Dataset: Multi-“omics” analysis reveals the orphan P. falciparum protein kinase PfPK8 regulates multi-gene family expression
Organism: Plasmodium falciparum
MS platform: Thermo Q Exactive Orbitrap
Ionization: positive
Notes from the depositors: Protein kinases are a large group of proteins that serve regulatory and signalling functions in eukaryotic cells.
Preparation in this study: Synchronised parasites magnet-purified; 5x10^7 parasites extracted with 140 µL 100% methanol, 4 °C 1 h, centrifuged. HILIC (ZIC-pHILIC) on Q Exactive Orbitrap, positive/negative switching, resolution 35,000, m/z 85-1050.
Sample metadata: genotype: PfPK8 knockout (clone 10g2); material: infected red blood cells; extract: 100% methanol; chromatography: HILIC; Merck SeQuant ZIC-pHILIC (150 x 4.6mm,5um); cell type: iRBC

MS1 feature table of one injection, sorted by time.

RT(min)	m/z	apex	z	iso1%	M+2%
15.29	340.315	2.0e5	-	-	-
15.29	762.529	1.4e5	-	-	-
15.31	348.070	2.2e5	-	-	-
15.31	485.333	2.1e5	-	-	-
15.31	246.145	1.5e5	-	-	-
15.31	792.562	1.3e5	-	-	-
15.33	507.180	4.9e5	1	21	-
15.33	110.071	4.0e5	-	-	-
15.33	231.026	2.6e5	-	-	-
15.33	105.068	2.6e5	-	-	-
15.33	236.124	2.5e5	-	-	-
15.33	246.170	2.2e5	-	-	-
15.33	474.184	1.8e5	-	-	-
15.33	523.154	1.7e5	-	-	-
15.33	123.088	1.5e5	-	-	-
15.33	788.544	1.4e5	-	-	-
15.34	289.159	3.8e5	-	-	-
15.34	184.091	3.4e5	-	-	-
15.34	882.605	2.8e5	-	-	-
15.34	88.047	2.0e5	-	-	-
15.34	207.134	1.9e5	-	-	-
15.34	617.179	1.8e5	-	-	-
15.34	253.008	1.8e5	-	-	-
15.34	147.113	1.7e5	-	-	-
15.34	146.165	1.6e5	-	-	-
15.34	195.122	1.6e5	-	-	-
15.34	130.086	1.6e5	-	-	-
15.36	316.161	2.6e5	-	-	-
15.36	358.208	1.7e5	-	-	-
15.36	405.198	1.3e5	-	-	-
15.37	266.148	2.7e5	-	-	-
15.39	104.064	1.3e6	-	-	-
15.39	272.172	5.6e5	1	9	-
15.39	315.158	4.5e5	-	-	-
15.39	104.081	3.8e5	-	-	-
15.39	104.058	2.6e5	-	-	-
15.39	330.073	2.2e5	-	-	-
15.39	184.095	2.0e5	-	-	-
15.39	473.236	1.9e5	-	-	-
15.39	290.160	1.6e5	-	-	-
15.39	768.551	1.6e5	-	-	-
15.39	227.139	1.4e5	-	-	-
15.39	454.242	1.4e5	-	-	-
15.39	348.756	1.4e5	-	-	-
15.39	812.540	1.3e5	1	68	-
15.39	216.179	1.3e5	-	-	-
15.41	104.076	8.2e5	-	-	-
15.41	415.230	5.1e5	1	27	-
15.41	146.980	3.1e5	-	-	-
15.41	100.112	2.4e5	-	-	-
15.41	340.717	2.2e5	-	-	-
15.41	333.177	2.2e5	-	-	-
15.41	453.277	1.9e5	-	-	-
15.41	605.548	1.8e5	-	-	-
15.41	186.136	1.4e5	-	-	-
15.44	270.069	1.9e5	-	-	-
15.46	104.065	4.1e5	-	-	-
15.46	198.149	2.3e5	-	-	-
15.46	342.142	2.2e5	-	-	-
15.46	345.140	1.4e5	-	-	-
15.47	292.114	1.1e6	1	12	-
15.47	235.092	7.7e5	-	-	-
15.47	300.203	2.5e5	-	-	-
15.47	176.961	1.9e5	-	-	-
15.47	232.154	1.6e5	-	-	-
15.47	461.198	1.4e5	-	-	-
15.49	221.077	8.7e5	-	-	-
15.49	106.050	6.8e5	-	-	-
15.49	306.059	3.2e5	-	-	-
15.49	599.401	2.3e5	1	31	-
15.49	249.091	1.6e5	-	-	-
15.50	336.894	1.9e5	-	-	-
15.50	256.927	1.4e5	-	-	-
15.52	98.984	8.5e5	-	-	-
15.52	491.892	3.4e5	-	-	-
15.52	414.883	2.4e5	-	-	-
15.52	394.104	1.9e5	-	-	-
15.52	453.411	1.3e5	-	-	-
15.54	174.016	3.8e5	-	-	-
15.54	438.842	2.5e5	-	-	-
15.54	122.090	2.1e5	-	-	-
15.54	218.943	1.8e5	-	-	-
15.56	437.133	3.5e5	1	24	-
15.56	514.837	1.9e5	-	-	-
15.56	120.966	1.8e5	-	-	-
15.56	714.153	1.5e5	-	-	-
15.56	433.887	1.5e5	-	-	-
15.57	422.036	2.8e5	-	-	-
15.57	363.187	2.7e5	1	17	-
15.57	341.054	2.4e5	-	-	-
15.59	116.011	1.1e6	-	-	-
15.59	152.055	4.4e5	-	-	-
15.59	247.166	3.5e5	-	-	-
15.59	476.199	3.2e5	-	-	-
15.59	184.056	2.7e5	-	-	-
15.59	302.565	2.7e5	-	-	-
15.59	340.717	2.2e5	-	-	-
15.59	158.154	1.8e5	-	-	-
15.59	453.276	1.8e5	-	-	-
15.59	112.051	1.7e5	-	-	-
15.59	114.055	1.7e5	-	-	-
15.59	185.165	1.5e5	-	-	-
15.59	358.233	1.4e5	-	-	-
15.59	409.941	1.3e5	-	-	-
15.59	226.144	1.3e5	-	-	-
15.59	636.948	1.3e5	-	-	-
15.59	188.128	1.3e5	-	-	-
15.59	85.064	1.3e5	-	-	-
15.59	334.259	1.3e5	-	-	-
15.59	215.128	1.3e5	-	-	-
15.60	392.915	2.0e5	-	-	-
15.62	416.860	9.1e5	-	-	-
15.62	294.938	2.9e5	-	-	-
15.62	490.891	1.5e5	-	-	-
15.64	424.114	3.0e5	-	-	-
15.65	144.982	6.8e5	-	-	-
15.65	336.098	3.1e5	-	-	-
15.65	106.042	2.5e5	-	-	-
15.65	521.902	1.6e5	-	-	-
15.65	122.072	1.5e5	-	-	-
15.67	417.049	1.4e5	-	-	-
15.68	152.055	1.2e6	-	-	-
15.68	204.027	4.0e5	-	-	-
15.68	374.236	3.9e5	-	-	-
15.68	362.156	3.8e5	1	16	-
15.68	250.118	3.6e5	-	-	-
15.68	262.103	3.0e5	-	-	-
15.68	260.149	2.2e5	-	-	-
15.68	245.149	1.6e5	-	-	-
15.68	347.249	1.3e5	-	-	-
15.70	460.091	7.0e5	1	13	-
15.70	459.902	4.7e5	-	-	-
15.70	88.039	3.2e5	-	-	-
15.70	360.140	2.6e5	-	-	-
15.70	240.003	2.3e5	-	-	-
15.70	337.981	1.4e5	-	-	-
15.70	187.126	1.3e5	-	-	-
15.70	366.079	1.2e5	-	-	-
15.72	465.078	2.0e5	-	-	-
15.72	106.040	1.8e5	-	-	-
15.72	435.956	1.3e5	-	-	-
15.73	106.060	1.3e5	-	-	-
15.75	502.944	2.6e5	-	-	-
15.75	601.110	1.4e5	-	-	-
15.76	545.986	1.7e5	-	-	-
15.78	176.103	6.9e5	-	-	-
15.78	475.204	5.0e5	-	-	-
15.78	309.129	5.0e5	-	-	-
15.78	620.018	2.3e5	-	-	-
15.78	159.076	2.2e5	-	-	-
15.78	100.112	2.0e5	-	-	-
15.78	340.717	1.9e5	-	-	-
15.78	156.063	1.7e5	-	-	-
15.78	815.969	1.3e5	-	-	-
15.78	212.074	1.3e5	-	-	-
15.80	309.094	3.9e5	-	-	-
15.80	522.041	3.1e5	-	-	-
15.80	248.161	2.5e5	1	15	-
15.80	410.122	2.1e5	-	-	-
15.80	717.995	2.0e5	-	-	-
15.81	565.083	5.2e5	-	-	-
15.81	663.060	2.2e5	-	-	-
15.81	761.037	2.1e5	-	-	-
15.83	419.207	3.2e5	1	23	-
15.83	859.013	1.4e5	-	-	-
15.84	340.303	5.1e5	2	40	-
15.84	542.220	4.9e5	1	26	-
15.84	305.027	4.0e5	-	-	-
15.84	142.039	2.7e5	-	-	-
15.84	335.075	2.7e5	-	-	-
15.84	340.203	2.6e5	-	-	-
15.84	156.090	2.2e5	-	-	-
15.84	446.047	2.0e5	-	-	-
15.84	184.090	2.0e5	-	-	-
15.84	453.411	1.9e5	-	-	-
15.84	353.115	1.3e5	-	-	-
15.86	171.101	5.4e5	2	21	-
15.86	341.193	5.3e5	1	18	-
15.86	381.022	2.1e5	-	-	-
15.86	478.999	1.6e5	-	-	-
15.86	310.086	1.6e5	-	-	-
15.86	422.978	1.4e5	-	-	-
15.86	500.976	1.3e5	-	-	-
15.86	299.970	1.3e5	-	-	-
15.88	336.140	3.8e5	1	10	-
15.88	362.131	2.6e5	-	-	-
15.88	489.160	1.8e5	-	-	-
15.88	100.112	1.8e5	-	-	-
15.88	261.985	1.4e5	-	-	-
15.88	120.065	1.4e5	-	-	-
15.88	348.758	1.3e5	-	-	-
15.88	334.125	1.3e5	-	-	-
15.89	164.008	4.5e5	-	-	-
15.91	849.100	2.3e5	1	14	-
15.91	398.215	1.7e5	-	-	-
15.93	451.328	1.4e5	-	-	-
15.94	299.220	3.3e5	-	-	-
15.94	340.225	2.9e5	-	-	-
15.94	405.145	2.1e5	-	-	-
15.94	424.194	1.8e5	-	-	-
15.94	402.056	1.7e5	-	-	-
15.96	708.081	7.6e5	1	19	-
15.96	432.067	3.1e5	-	-	-
15.96	744.553	3.0e5	-	-	-
15.96	261.037	1.9e5	-	-	-
15.96	156.089	1.9e5	-	-	-
15.96	253.092	1.7e5	-	-	-
15.96	302.109	1.5e5	-	-	-
15.97	183.086	4.0e5	-	-	-
15.97	288.129	3.3e5	1	10	-
15.97	176.961	2.5e5	-	-	-
15.97	156.063	2.2e5	-	-	-
15.97	453.276	1.8e5	-	-	-
15.97	730.062	1.8e5	-	-	-
15.97	360.150	1.8e5	-	-	-
15.97	567.063	1.7e5	-	-	-
15.97	687.019	1.5e5	-	-	-
15.97	340.327	1.4e5	-	-	-
15.97	212.074	1.3e5	-	-	-
15.97	768.553	1.2e5	-	-	-
15.99	205.082	5.5e5	-	-	-
15.99	474.183	5.0e5	1	21	-
15.99	100.112	2.4e5	-	-	-
16.00	390.198	1.0e6	1	16	-
16.00	665.039	7.4e5	1	18	-
16.00	589.044	4.0e5	1	15	-
16.00	219.005	2.5e5	-	-	-
16.00	194.118	1.8e5	-	-	-
16.00	308.075	1.3e5	-	-	-
16.02	405.009	1.1e6	1	11	-
16.02	273.037	5.9e5	1	12	-
16.02	502.986	4.0e5	-	-	-
16.02	237.016	2.4e5	-	-	-
16.02	313.029	2.0e5	-	-	-
16.02	417.137	1.8e5	-	-	-
16.02	716.521	1.3e5	-	-	-
16.04	291.047	2.3e5	-	-	-
16.05	239.106	2.4e5	-	-	-
16.05	1013.120	1.4e5	1	53	-
16.05	476.173	1.2e5	-	-	-
16.07	588.086	2.2e5	1	24	-
16.09	319.161	4.5e5	1	8	-
16.09	366.096	2.5e5	-	-	-
16.10	508.003	4.4e5	1	14	-
16.10	319.113	4.0e5	1	17	-
16.10	111.044	2.3e5	-	-	-
16.10	120.966	1.4e5	-	-	-
16.12	182.058	4.4e5	-	-	-
16.12	100.112	2.6e5	-	-	-
16.12	545.044	2.6e5	-	-	-
16.12	200.068	1.8e5	-	-	-
16.12	112.051	1.3e5	-	-	-
16.12	235.172	1.3e5	-	-	-
16.12	257.150	1.3e5	-	-	-
16.14	241.031	1.5e6	1	7	12
16.14	186.016	1.4e6	1	4	-
16.14	324.059	8.4e5	1	12	-
16.14	422.036	5.9e5	-	-	-
16.14	469.050	4.5e5	1	11	-
16.14	632.076	2.5e5	-	-	-
16.14	567.022	1.3e5	-	-	-
16.14	327.035	1.3e5	-	-	-
16.15	346.040	2.6e5	-	-	-
16.15	207.998	2.5e5	-	-	-
16.15	851.069	1.3e5	-	-	-
16.17	185.116	3.0e5	-	-	-
16.17	460.167	1.5e5	-	-	-
16.19	166.050	4.1e5	-	-	-
16.19	214.091	3.9e5	-	-	-
16.19	239.139	1.8e5	-	-	-
16.19	303.177	1.5e5	-	-	-
16.19	617.180	1.4e5	-	-	-
16.21	404.189	3.3e5	-	-	-
16.21	546.240	2.2e5	1	31	-
16.22	275.172	1.7e5	-	-	-
16.24	142.589	4.2e5	-	-	-
16.24	290.146	1.9e5	-	-	-
16.24	405.197	1.7e5	-	-	-
16.25	411.113	3.0e5	-	-	-
16.29	376.182	2.7e5	1	14	-
16.29	480.261	2.5e5	2	56	-
16.29	213.048	1.8e5	-	-	-
16.32	442.147	4.0e5	-	-	-
16.32	284.122	2.4e5	-	-	-
16.34	245.186	1.6e5	-	-	-
16.34	367.109	1.5e5	-	-	-
16.36	134.045	1.3e6	1	5	-
16.36	215.006	2.0e5	-	-	-
16.36	156.090	1.3e5	-	-	-
16.38	199.032	5.9e5	-	-	-
16.38	159.040	2.2e5	-	-	-
16.39	235.129	1.6e5	-	-	-
16.39	399.199	1.5e5	-	-	-
16.41	305.098	6.3e5	1	13	-
16.41	340.315	2.8e5	-	-	-
16.41	289.162	2.7e5	-	-	-
16.41	302.565	1.5e5	-	-	-
16.42	152.056	2.5e5	-	-	-
16.42	727.122	1.8e5	-	-	-
16.42	443.134	1.7e5	-	-	-
16.42	327.080	1.4e5	-	-	-
16.44	386.047	5.4e5	1	16	-
16.44	200.076	2.6e5	-	-	-
16.44	172.170	2.4e5	-	-	-
16.44	303.048	1.5e5	-	-	-
16.44	402.021	1.5e5	-	-	-
16.46	298.097	4.5e5	-	-	-
16.46	250.093	3.4e5	-	-	-
16.46	136.062	1.3e5	-	-	-
16.47	321.058	1.5e5	-	-	-
16.47	218.150	1.4e5	-	-	-
16.47	120.966	1.2e5	-	-	-
16.47	262.151	1.2e5	-	-	-
16.49	401.141	7.2e5	1	27	-
16.49	766.064	1.8e5	-	-	-
16.49	622.034	1.3e5	-	-	-
16.51	372.545	1.4e6	2	27	-
16.51	171.113	4.6e5	-	-	-
16.51	261.156	3.9e5	-	-	-
16.51	441.110	3.2e5	1	29	-
16.51	258.181	1.6e5	-	-	-
16.51	293.084	1.6e5	-	-	-
16.51	341.218	1.4e5	-	-	-
16.53	340.304	4.5e5	-	-	-
16.53	376.161	4.0e5	-	-	-
16.53	288.129	1.9e5	-	-	-
16.53	277.159	1.6e5	-	-	-
16.53	156.091	1.3e5	-	-	-
16.53	842.058	1.2e5	-	-	-
16.54	285.145	2.7e5	-	-	-
16.58	325.160	5.5e5	1	17	-
16.58	278.063	4.4e5	-	-	-
16.58	261.037	3.6e5	-	-	-
16.58	396.138	3.2e5	1	17	-
16.58	225.016	1.9e5	-	-	-
16.58	313.249	1.3e5	-	-	-
16.59	234.145	1.5e6	1	12	-
16.59	585.244	2.3e5	1	28	-
16.59	339.754	1.4e5	-	-	-
16.61	291.130	4.4e5	-	-	-
16.61	283.019	3.7e5	-	-	-
16.63	304.161	7.0e5	-	-	-
16.64	377.166	3.0e5	-	-	-
16.64	187.000	2.2e5	-	-	-
16.66	248.124	1.5e5	-	-	-
16.68	340.315	1.9e5	-	-	-
16.70	243.026	5.0e5	-	-	-
16.70	260.053	4.8e5	-	-	-
16.70	404.025	2.1e5	-	-	-
16.70	306.093	1.3e5	-	-	-
16.73	360.140	1.9e5	-	-	-
16.73	265.008	1.7e5	-	-	-
16.73	391.182	1.4e5	-	-	-
16.74	276.155	1.0e6	-	-	-
16.74	633.258	1.4e5	1	21	-
16.74	424.192	1.4e5	-	-	-
16.74	226.116	1.2e5	-	-	-
16.76	276.196	1.8e5	-	-	-
16.76	320.109	1.4e5	-	-	-
16.78	277.032	1.9e5	-	-	-
16.80	427.095	1.3e6	1	19	12
16.80	290.098	1.6e5	-	-	-
16.80	317.133	1.3e5	2	38	-
16.81	340.081	1.5e6	1	14	-
16.81	600.225	2.3e5	1	30	-
16.81	362.062	2.0e5	-	-	-
16.81	449.077	2.0e5	-	-	-
16.81	167.034	1.8e5	-	-	-
16.81	746.098	1.8e5	-	-	-
16.81	120.966	1.4e5	-	-	-
16.88	290.146	1.6e5	-	-	-
16.90	277.103	1.3e6	1	14	-
16.90	340.204	2.3e5	-	-	-
16.90	812.540	1.6e5	-	-	-
16.90	217.068	1.4e5	-	-	-
16.90	238.038	1.2e5	-	-	-
16.91	285.069	3.6e5	-	-	-
16.91	205.068	2.3e5	-	-	-
16.91	474.183	1.5e5	-	-	-
16.91	259.093	1.4e5	-	-	-
16.91	507.175	1.4e5	-	-	-
16.95	528.187	7.8e5	1	28	9
16.95	231.097	1.4e5	-	-	-
16.97	219.027	5.4e5	-	-	-
16.97	130.966	2.3e5	-	-	-
16.97	232.141	1.5e5	-	-	-
16.97	307.213	1.3e5	-	-	-
16.98	261.037	1.5e6	1	6	-
16.98	283.019	3.5e5	-	-	-
17.03	271.054	6.4e5	1	9	-
17.03	287.027	1.9e5	-	-	-
17.05	352.701	2.5e5	2	54	-
17.05	395.123	2.2e5	-	-	-
17.05	265.180	1.4e5	-	-	-
17.07	245.077	2.1e5	-	-	-
17.07	340.317	1.4e5	-	-	-
17.08	219.134	1.5e6	1	11	-
17.10	340.215	4.3e5	-	-	-
17.12	636.142	2.1e5	-	-	-
17.12	247.140	1.9e5	-	-	-
